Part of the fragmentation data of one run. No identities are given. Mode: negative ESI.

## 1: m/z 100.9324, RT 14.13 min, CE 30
mz <- c(100.932, 73.028, 59.013, 91.973)
intensity <- c(100, 9, 5, 4)

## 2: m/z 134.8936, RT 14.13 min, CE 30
mz <- c(134.894, 94.070, 111.800, 94.692)
intensity <- c(100, 2, 2, 2)

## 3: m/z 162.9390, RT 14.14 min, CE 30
mz <- c(61.987, 116.919)
intensity <- c(100, 5)

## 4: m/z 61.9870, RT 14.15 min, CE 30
mz <- c(61.987)
intensity <- c(100)

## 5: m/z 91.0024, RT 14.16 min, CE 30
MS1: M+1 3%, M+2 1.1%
mz <- c(74.953, 88.088, 54.054, 52.933, 87.931, 54.078)
intensity <- c(100, 99, 96, 85, 83, 80)

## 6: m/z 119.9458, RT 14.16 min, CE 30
mz <- c(61.987, 76.851, 119.945, 75.520, 63.265, 94.646)
intensity <- c(100, 4, 4, 4, 4, 4)

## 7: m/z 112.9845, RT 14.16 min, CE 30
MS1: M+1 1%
mz <- c(68.994, 74.768, 97.426, 98.334, 53.683)
intensity <- c(100, 76, 70, 68, 56)

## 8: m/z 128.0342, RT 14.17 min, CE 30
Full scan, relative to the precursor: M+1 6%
mz <- c(128.034, 100.324)
intensity <- c(100, 2)

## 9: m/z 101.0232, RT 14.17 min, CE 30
mz <- c(73.028, 101.023, 58.918)
intensity <- c(100, 50, 23)

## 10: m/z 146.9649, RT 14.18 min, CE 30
mz <- c(61.987)
intensity <- c(100)

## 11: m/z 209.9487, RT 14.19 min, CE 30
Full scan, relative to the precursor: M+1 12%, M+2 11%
mz <- c(61.987, 209.949)
intensity <- c(100, 70)

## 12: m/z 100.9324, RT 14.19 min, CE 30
mz <- c(100.932, 73.028, 68.064)
intensity <- c(100, 13, 4)

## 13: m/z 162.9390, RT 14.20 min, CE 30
mz <- c(61.987, 116.920)
intensity <- c(100, 4)

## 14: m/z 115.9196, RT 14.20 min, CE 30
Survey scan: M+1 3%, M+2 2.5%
mz <- c(115.920, 80.601, 99.055, 83.467, 108.244)
intensity <- c(100, 16, 15, 15, 14)

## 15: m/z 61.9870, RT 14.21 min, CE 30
mz <- c(61.987)
intensity <- c(100)

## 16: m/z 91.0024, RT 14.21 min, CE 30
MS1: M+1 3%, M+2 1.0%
mz <- c(84.365, 83.860, 60.754, 75.199)
intensity <- c(100, 99, 87, 79)

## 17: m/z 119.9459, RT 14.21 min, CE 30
mz <- c(61.987, 70.163, 102.387, 102.377, 67.925)
intensity <- c(100, 4, 4, 4, 4)

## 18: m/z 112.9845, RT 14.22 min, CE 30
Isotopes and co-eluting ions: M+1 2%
mz <- c(68.995, 81.951, 109.029, 88.087)
intensity <- c(100, 65, 62, 60)

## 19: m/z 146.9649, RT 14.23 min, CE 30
mz <- c(61.987)
intensity <- c(100)

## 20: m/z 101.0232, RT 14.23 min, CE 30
mz <- c(73.028, 59.013, 101.023, 86.073, 93.048)
intensity <- c(100, 31, 23, 21, 18)

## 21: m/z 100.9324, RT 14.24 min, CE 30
mz <- c(100.932, 73.028, 59.012, 85.104, 68.081)
intensity <- c(100, 7, 4, 3, 3)

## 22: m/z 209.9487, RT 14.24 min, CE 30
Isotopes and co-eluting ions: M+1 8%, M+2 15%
mz <- c(61.987, 209.949)
intensity <- c(100, 68)

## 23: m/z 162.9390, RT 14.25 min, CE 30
mz <- c(61.987, 116.920)
intensity <- c(100, 5)

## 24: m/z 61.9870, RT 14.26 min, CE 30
mz <- c(61.987)
intensity <- c(100)

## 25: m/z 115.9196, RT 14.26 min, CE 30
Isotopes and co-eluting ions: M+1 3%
mz <- c(115.920, 82.853, 61.745, 75.077, 62.469)
intensity <- c(100, 23, 21, 21, 21)

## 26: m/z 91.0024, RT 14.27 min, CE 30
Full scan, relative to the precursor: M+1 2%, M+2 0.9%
mz <- c(58.245, 57.234)
intensity <- c(100, 81)

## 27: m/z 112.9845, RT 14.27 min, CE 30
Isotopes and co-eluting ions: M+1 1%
mz <- c(68.994, 95.200, 99.902)
intensity <- c(100, 57, 55)

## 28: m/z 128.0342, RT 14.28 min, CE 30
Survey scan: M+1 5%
mz <- c(128.034, 52.353)
intensity <- c(100, 2)

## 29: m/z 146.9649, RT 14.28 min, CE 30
mz <- c(61.987)
intensity <- c(100)

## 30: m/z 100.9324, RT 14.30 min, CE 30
mz <- c(100.932, 73.028, 59.013)
intensity <- c(100, 9, 4)

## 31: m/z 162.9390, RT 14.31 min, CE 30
mz <- c(61.987, 116.919)
intensity <- c(100, 5)

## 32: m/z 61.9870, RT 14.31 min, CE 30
mz <- c(61.987)
intensity <- c(100)

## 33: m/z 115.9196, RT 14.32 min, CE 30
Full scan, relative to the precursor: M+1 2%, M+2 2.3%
mz <- c(115.920, 59.965, 89.013)
intensity <- c(100, 23, 22)

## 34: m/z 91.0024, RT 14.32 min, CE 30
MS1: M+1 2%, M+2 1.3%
mz <- c(86.109, 84.406, 65.118, 69.906, 65.180)
intensity <- c(100, 78, 75, 70, 69)

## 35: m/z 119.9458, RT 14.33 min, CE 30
mz <- c(61.987, 102.759, 85.864, 52.408, 86.197)
intensity <- c(100, 4, 3, 3, 3)

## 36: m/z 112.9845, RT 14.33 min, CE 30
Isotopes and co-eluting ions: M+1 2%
mz <- c(65.995, 68.995, 77.588, 101.157, 81.493)
intensity <- c(100, 95, 87, 87, 84)

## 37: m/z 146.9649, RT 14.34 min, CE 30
mz <- c(61.987)
intensity <- c(100)

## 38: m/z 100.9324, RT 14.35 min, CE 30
mz <- c(100.932, 73.028, 59.012, 84.926)
intensity <- c(100, 7, 2, 2)

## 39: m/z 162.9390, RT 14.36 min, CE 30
mz <- c(61.987, 116.920)
intensity <- c(100, 5)

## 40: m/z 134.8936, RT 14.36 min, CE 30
mz <- c(134.894, 51.325)
intensity <- c(100, 1)

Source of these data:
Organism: Arabidopsis thaliana
Instrument: Thermo Q Exactive HF hybrid Orbitrap
Preparation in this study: Lyophilized tissue extracted with methanol/MTBE/water; lipids on CSH C18 positive mode, polar metabolites on BEH amide HILIC in positive and negative mode, Thermo Q Exactive HF.
Method: HILIC amide, negative mode
Material: plant tissue
Title: Arabidopsis Nit1 knockout metabolomics
